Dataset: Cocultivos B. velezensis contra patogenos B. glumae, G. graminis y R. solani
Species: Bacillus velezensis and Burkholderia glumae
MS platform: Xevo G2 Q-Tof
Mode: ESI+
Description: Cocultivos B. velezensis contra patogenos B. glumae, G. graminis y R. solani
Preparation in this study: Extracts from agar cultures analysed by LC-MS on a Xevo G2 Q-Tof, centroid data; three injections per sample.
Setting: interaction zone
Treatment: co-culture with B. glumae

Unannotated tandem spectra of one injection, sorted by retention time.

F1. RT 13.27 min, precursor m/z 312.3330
312.3336 100
144.1441 1
130.1270 5
117.1143 1
116.1109 11
114.0937 1
102.0949 6
100.0792 3
95.0888 1
85.1044 1
81.0736 1
72.0478 5
71.0901 1

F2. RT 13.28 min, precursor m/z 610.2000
402.9889 5
401.9930 8
400.9933 31
384.9586 4
357.0759 6
356.0790 12
355.0782 40
327.9722 4
326.9732 15
285.0167 7
283.0555 6
282.0585 13
281.0582 70
269.9881 3
268.9911 33
268.0066 18
267.0062 100
265.0267 11
250.9743 6
248.9951 2
223.0882 3
222.0909 9
221.0903 56
207.0378 5
149.0501 20
148.0704 3
147.0702 34
73.0504 23

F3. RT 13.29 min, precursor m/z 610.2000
402.9903 5
401.9927 9
400.9940 30
384.9621 7
357.0774 5
356.0782 12
355.0779 41
327.9739 4
326.9730 15
299.0700 3
285.0172 7
283.0548 4
282.0595 11
281.0581 70
269.9877 4
268.9896 33
268.0066 19
267.0056 100
265.0256 10
252.9527 2
250.9760 5
223.0858 3
222.0914 9
221.0903 59
207.0376 6
150.0503 2
149.0496 20
148.0723 3
147.0698 35
73.0501 27

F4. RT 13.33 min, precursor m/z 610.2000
402.9913 7
401.9940 8
400.9933 29
386.9604 2
384.9590 3
357.0735 4
356.0772 9
355.0777 40
328.9723 2
327.9714 3
326.9728 16
299.0705 3
285.0153 7
283.0559 5
282.0583 14
281.0581 67
269.9867 5
268.9900 36
268.0057 17
267.0055 100
265.0264 11
250.9748 4
223.0858 3
222.0902 8
221.0906 56
207.0371 6
149.0499 18
148.0694 3
147.0698 28
73.0500 23

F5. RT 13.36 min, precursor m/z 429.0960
416.1623 10
415.1556 34
401.1383 3
375.1119 2
343.0313 7
342.0190 6
341.0299 26
326.9959 12
326.9734 4
325.9991 19
324.9961 52
274.1530 3
267.0128 2
236.9850 3
231.2596 14
230.2542 80
228.2382 5
225.0493 9
213.2514 8
212.2430 30
209.0184 4
207.0391 18
191.0054 8
150.0493 4
149.0499 58
148.0724 14
147.0708 100
109.0968 3
91.0563 2
81.0730 2
74.0514 11
73.0503 83

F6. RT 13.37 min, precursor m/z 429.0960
416.1550 7
415.1541 16
401.1301 2
343.0269 3
342.0268 10
341.0220 29
326.9901 10
325.9982 11
324.9911 59
236.9873 2
231.2562 6
230.2543 53
225.0431 3
212.2430 16
209.0160 4
208.0378 2
207.0384 23
191.0218 2
191.0058 9
151.0489 4
150.0499 5
149.0716 5
149.0504 57
148.0697 17
147.0703 100
131.0383 6
74.0511 4
73.0504 58

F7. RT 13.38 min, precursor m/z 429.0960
416.1629 9
415.1535 10
370.3033 3
359.0385 3
343.0254 7
342.0248 9
341.0259 21
327.0053 4
326.9745 3
325.9894 17
324.9920 48
231.2552 7
230.2544 31
225.0507 2
212.2430 17
209.0186 4
208.0403 5
207.0367 20
191.0069 9
151.0402 3
150.0501 14
149.0715 3
149.0491 61
148.0730 18
147.0700 100
109.1017 4
95.0882 3
85.1021 2
75.0466 2
74.0518 8
73.0503 86

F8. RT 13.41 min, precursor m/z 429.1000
416.1614 22
415.1521 51
410.4196 5
347.1404 7
342.0342 10
341.0191 33
326.9787 7
326.9621 7
325.9901 17
324.9960 75
302.9762 5
300.1738 5
285.7931 7
248.0738 5
232.2535 7
231.2600 22
230.2545 61
229.2039 6
226.0526 4
213.2428 11
212.2605 8
207.0469 14
196.9762 5
161.1369 8
151.0386 11
149.0497 51
147.1204 7
147.0686 100
119.0880 6
109.0723 6
96.9987 5
91.0583 12
85.1049 7
74.0476 9
73.0503 58
70.0668 5

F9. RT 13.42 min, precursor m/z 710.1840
710.1815 100
708.1962 2
683.4981 5
403.2555 2
347.2274 8
189.1272 1
133.0884 4
89.0642 4
85.1053 1
71.0900 1

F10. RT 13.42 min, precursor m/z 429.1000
416.1651 31
415.1561 32
401.4043 19
342.0377 11
326.9853 16
325.9808 10
325.0031 10
324.9856 37
272.2896 16
238.2283 7
231.2544 10
230.2544 52
212.2455 9
209.0309 11
208.0363 9
207.0396 10
203.0032 9
196.9981 8
191.0123 10
169.1041 12
162.0962 7
159.1257 10
150.0466 10
149.1102 12
149.0632 10
149.0495 58
147.1184 12
147.0704 100
134.0738 11
125.1053 8
121.1029 8
105.0742 39
95.0923 10
93.0735 13
81.0751 11
73.0514 66

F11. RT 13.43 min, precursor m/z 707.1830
707.1832 100
539.3330 1
269.0053 1

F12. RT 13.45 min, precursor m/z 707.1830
707.1829 100
705.5000 1
539.3236 1
354.3755 1

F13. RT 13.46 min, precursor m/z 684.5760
404.1686 2
177.1160 11
134.0950 3
133.0903 63
127.1538 3
125.1347 2
119.0914 2
117.0947 5
113.1391 2
111.1194 3
99.1202 4
97.1063 10
90.0680 6
89.0633 100
87.0475 8
85.1053 18
83.0890 8
73.0679 5
71.0878 7

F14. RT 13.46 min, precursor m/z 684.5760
484.2843 2
419.1408 2
233.0947 2
177.1167 9
134.0930 4
133.0895 52
117.0949 3
111.1172 4
97.1048 10
90.0662 2
89.1128 2
89.0631 100
87.0479 4
85.1050 19
83.0864 3
73.0696 7
71.0892 7

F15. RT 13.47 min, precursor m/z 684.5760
644.2299 3
402.1616 2
177.1167 10
161.1239 2
133.0900 70
117.0960 7
99.1220 3
97.1026 3
89.0635 100
87.0483 6
86.1080 2
85.1052 14
83.0884 4
73.0667 4
71.0865 7

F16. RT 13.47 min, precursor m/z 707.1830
707.1808 100
705.5549 1
692.0952 1
539.3245 1
414.3057 1
354.3763 1
283.0587 1
275.1104 1
169.1430 1
73.0490 1

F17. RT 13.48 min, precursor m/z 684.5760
495.2987 2
471.2904 2
177.1192 17
134.0969 2
134.0875 2
133.0902 56
131.0766 3
117.0951 8
113.1378 3
112.1184 2
111.1214 5
99.1200 3
97.1049 6
90.0678 5
89.0630 100
87.0479 12
85.1048 16
83.0895 5
71.0872 8
69.0739 5

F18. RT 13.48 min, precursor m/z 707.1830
707.1816 100
705.4973 1
695.8425 1
673.4773 1
620.4285 1
587.3981 1
539.3279 1
343.0097 1
342.0382 1
282.0465 1
281.0588 1
268.9995 1

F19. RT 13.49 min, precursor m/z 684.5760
350.7681 2
341.0211 2
326.1281 2
177.1171 9
133.0916 41
127.1502 2
125.1375 2
117.0947 7
112.1236 3
111.1216 5
97.1047 4
89.0636 100
87.0456 9
85.1039 15
83.0890 4
73.0673 3
71.0902 9

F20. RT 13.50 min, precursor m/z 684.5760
496.3031 3
486.2869 2
481.2611 2
459.8062 2
267.1455 3
243.2259 2
177.1127 4
147.0622 2
135.1030 2
134.0925 2
133.0908 66
131.0729 3
123.1235 2
117.0965 11
113.1367 5
99.1189 3
97.1057 4
89.0627 100
87.0447 10
85.1053 9
83.0894 6
71.0880 9
57.0725 3

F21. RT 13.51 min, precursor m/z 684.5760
670.1778 4
557.3882 3
503.3001 3
496.2842 5
494.2691 3
483.2441 7
403.1769 2
338.2783 9
327.0795 3
319.1063 3
311.3040 3
273.1739 6
267.0038 3
254.0357 3
226.0503 3
223.1185 3
221.1448 4
183.2072 4
177.1191 13
175.1138 3
144.0812 4
138.0640 4
135.0962 4
134.1034 4
133.0896 74
130.0684 3
126.0997 3
113.1393 3
109.1010 4
90.0663 11
89.0636 100
87.0480 10
85.1041 26
81.0727 3
71.0942 4
69.0711 7

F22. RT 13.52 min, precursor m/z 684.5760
528.2733 5
519.2319 4
496.2896 9
495.2967 5
494.2597 9
485.2693 6
484.2767 5
429.1895 4
402.1724 4
395.2537 12
387.1766 5
380.3307 4
356.0754 7
281.0499 5
252.2135 4
226.0618 4
200.0633 4
177.1176 13
168.9937 8
158.9319 4
151.0580 8
133.0906 77
125.1352 10
119.0009 6
117.0938 7
116.0529 5
111.1224 11
109.1060 3
97.1068 6
89.0636 100
87.0469 5
86.1055 4
85.1054 17
83.0861 4
71.0894 9
57.0704 6

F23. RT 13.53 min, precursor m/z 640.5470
473.1891 4
472.1901 3
440.2102 4
439.2082 3
438.2073 10
413.2487 2
177.1151 7
134.0956 2
133.0892 52
117.0964 6
113.1381 2
111.1197 4
97.1051 5
89.0629 100
87.0464 6
86.1086 3
85.1034 15
83.0907 2
71.0892 5
69.0756 4
57.0730 3

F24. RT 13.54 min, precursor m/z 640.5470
472.1852 5
440.2063 3
438.2068 6
426.2025 2
177.1161 5
134.0901 4
133.0903 52
127.1543 5
117.0950 4
99.1205 3
97.1048 9
90.0672 3
89.0635 100
87.0454 3
85.1042 18
83.0901 3
73.0685 4
71.0895 10
69.0742 2

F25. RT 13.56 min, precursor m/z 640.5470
497.3591 4
474.2186 3
472.1954 10
440.2096 8
438.2023 13
432.0986 2
226.2827 3
223.0453 2
178.1174 2
177.1188 7
134.0934 5
133.0893 56
123.1179 5
121.1115 2
117.0929 7
113.1341 7
111.1214 3
109.1061 3
99.1214 4
97.1031 3
90.0674 4
89.8663 2
89.0632 100
87.0470 9
85.1051 18
83.0880 6
73.0670 3
71.0900 9

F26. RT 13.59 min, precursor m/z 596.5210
177.1178 7
157.1163 4
151.1019 3
147.0719 4
133.0891 35
131.0707 3
111.1187 5
100.1243 3
97.1046 2
90.0686 6
89.0633 100
87.0461 6
85.1045 20
83.0901 4
71.0883 8
69.0697 2

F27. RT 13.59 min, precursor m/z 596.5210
306.9810 3
292.9927 3
221.1414 3
177.1170 11
150.0605 2
134.0934 7
133.0910 44
124.0825 2
117.0960 3
113.1379 2
103.0807 3
99.1177 3
98.0572 3
97.1053 12
97.0688 2
90.0658 5
89.0628 100
87.0484 4
85.1054 17
83.0875 4
73.0678 2
71.0887 14

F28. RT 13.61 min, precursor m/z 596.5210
430.1169 5
327.0878 4
305.9957 2
274.0648 2
270.2772 3
265.0209 2
235.2004 3
221.0934 2
177.1188 6
141.1747 2
135.0985 2
134.0925 4
133.0891 37
125.1365 3
124.0911 2
117.0951 5
111.1240 2
99.1183 3
97.1056 11
90.0657 6
89.0637 100
87.0477 2
85.1059 16
85.0985 6
83.0875 9
79.0517 5
73.0666 6
71.0899 6
69.0695 2

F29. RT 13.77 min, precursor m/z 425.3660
425.3661 100
411.3723 3
351.3094 8
344.8492 3
258.0364 3
253.1021 4
230.2578 4
214.1659 3
198.0067 4
185.0047 3
171.0418 3
165.9763 3
165.0892 3
156.9997 3
150.0445 8
149.1038 3
149.0525 10
142.0690 8
137.1372 3
134.0554 3
133.1019 3
133.0513 3
129.0699 6
109.0971 9
105.0739 6
97.1010 3
97.0679 3
95.0911 6
91.0565 3
86.0998 3
85.0680 4
83.0893 3
81.0744 7
79.0513 3
73.0717 3
73.0455 3

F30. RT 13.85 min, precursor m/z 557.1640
557.1633 100
540.4161 2
526.2635 2
515.2606 2
490.2622 2
441.3726 2
430.8505 2
408.9474 3
408.1212 2
389.1631 2
331.1214 2
316.9615 2
284.2733 2
280.1194 3
278.1015 2
277.0939 2
275.1672 3
271.9915 2
270.9829 2
267.0564 2
267.0387 2
260.2015 2
257.0514 2
226.2617 2
222.0867 2
221.9502 2
213.1479 3
210.0333 6
207.0386 2
181.1142 2
155.1543 2
134.0951 2
115.9585 2
115.0528 2
107.0022 2
88.0814 2

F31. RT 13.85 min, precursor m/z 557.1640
557.1617 100
548.8001 1
532.7692 1
532.2693 1
526.2519 2
502.7052 2
499.2331 1
484.9412 1
440.2194 2
395.7828 2
385.1793 1
378.2130 1
359.0815 1
355.1384 2
346.8266 1
343.0103 1
334.0118 1
332.7871 1
330.0383 1
317.3293 1
303.1127 1
300.0500 1
299.2843 1
285.0574 4
284.0558 4
282.0713 2
224.0905 1
224.0607 1
212.9878 2
211.0318 1
208.9510 2
208.0399 1
163.1174 1
88.0796 1
88.0266 1
86.0614 1

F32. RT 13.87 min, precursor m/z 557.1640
557.1633 100
529.3478 2
507.7853 2
492.3109 2
476.4859 2
471.2773 2
468.1139 2
360.0737 2
351.2646 2
343.0160 2
309.1416 2
285.0437 2
283.2223 2
270.9869 4
270.2586 7
270.0030 2
267.0370 2
254.0531 2
252.0063 3
249.0604 2
236.0512 2
229.0531 2
224.0703 2
224.0285 2
223.0843 4
212.0350 2
211.0061 2
210.0450 3
150.0535 2
121.1024 2
109.1085 2
89.0587 3
73.0524 4

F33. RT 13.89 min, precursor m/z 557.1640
557.1612 100
525.2473 9
519.2668 6
501.3757 4
482.5008 5
473.0704 5
457.8107 4
453.9160 4
452.0259 4
394.0025 4
377.0660 5
349.2122 6
335.2364 6
323.1575 4
320.3012 5
286.0608 5
285.0520 4
261.2167 6
252.1316 4
239.1241 4
236.0570 5
229.9581 4
225.0605 4
223.0839 10
221.2325 4
221.0865 4
214.1555 11
211.0352 7
209.0198 4
200.0699 5
188.9768 4
172.0344 4
163.1313 4
135.9911 4
117.9698 4
69.0497 6

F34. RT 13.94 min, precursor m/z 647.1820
647.1781 100
604.4435 1
592.3335 1
564.8079 1
551.3549 1
547.7868 1
525.3125 1
509.3202 1
507.1859 1
496.2760 1
495.2773 7
492.3534 1
465.8000 1
459.8993 1
443.2851 1
440.2187 2
439.2122 7
430.8173 1
413.1812 1
397.2562 1
384.1447 1
383.1516 6
359.0756 1
358.3109 1
328.0884 1
327.0856 5
269.9912 1
267.0170 1
240.2387 1
224.0560 1
208.0434 1
160.0735 1

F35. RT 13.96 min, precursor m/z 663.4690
552.3428 4
551.3385 10
497.2855 3
496.2785 29
495.2763 100
441.2214 2
440.2160 20
439.2123 87
384.1537 10
383.1484 58
328.0886 5
327.0851 33
251.0543 3

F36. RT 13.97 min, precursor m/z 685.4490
685.4498 100
668.4805 1
655.1476 1
592.1993 1
580.6242 1
496.3153 1
484.2956 1
456.0022 1
406.2626 1
385.3092 1
365.2596 1
363.3223 1
359.0982 1
290.1070 1
268.9909 1
224.0419 1
223.0601 1
189.0522 1
183.1839 1
177.1279 1
174.1334 1
165.0889 1
149.0524 1
137.0089 1
121.0970 2
73.0493 1

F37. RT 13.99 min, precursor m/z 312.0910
280.1072 46
278.1087 28
266.0973 64
241.0852 25
239.0849 27
224.0543 56
222.0392 30
212.0525 25
197.0396 36
173.0284 65
172.0301 59
172.0062 52
171.0270 79
171.0067 31
170.0216 23
170.0030 22
169.0090 29
157.9893 23
157.0104 80
143.9962 23
141.9710 23
131.0775 23
122.1092 31
117.9911 58
117.9571 53
117.0784 25
115.9585 100
107.0887 48
103.9599 24
92.0678 24
92.0546 28
91.0580 64
89.9450 52
86.0628 22
81.0747 30
77.0405 53

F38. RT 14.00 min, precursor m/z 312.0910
280.1013 32
279.1041 18
278.1064 53
268.0975 23
259.0599 19
251.0979 20
224.0540 28
212.0334 16
173.0274 19
172.0099 15
171.0272 100
169.0039 47
158.0049 17
157.0102 18
155.9902 22
155.0012 16
147.0998 15
133.9640 14
132.9940 14
127.9724 16
119.9942 15
119.0917 41
117.9880 64
116.9817 26
116.9618 18
115.9599 59
108.0922 14
107.0900 44
106.0845 50
105.0731 24
102.9546 15
93.0757 45
92.0624 15
91.0583 42
79.0605 14
70.0696 20

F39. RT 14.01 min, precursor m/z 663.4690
552.3367 2
551.3348 13
497.2816 2
496.2788 21
495.2759 100
441.2149 3
440.2143 14
439.2125 79
384.1512 10
383.1484 52
328.0862 4
327.0852 27

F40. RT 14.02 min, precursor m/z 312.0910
298.2626 12
280.0947 23
278.1078 22
266.0978 25
253.0852 19
239.0802 13
224.0576 30
213.0698 12
197.0436 45
183.0339 16
173.0210 28
172.0332 17
172.0156 21
171.1218 14
171.0244 75
170.0188 22
169.0110 43
157.0098 17
142.9868 21
142.9786 27
130.9764 15
127.9737 13
117.9857 30
117.9565 27
115.9582 48
107.0900 100
106.0931 14
106.0732 12
105.0758 20
102.9443 19
93.0763 15
91.9458 16
91.0631 26
91.0509 35
79.0555 40
64.9337 12
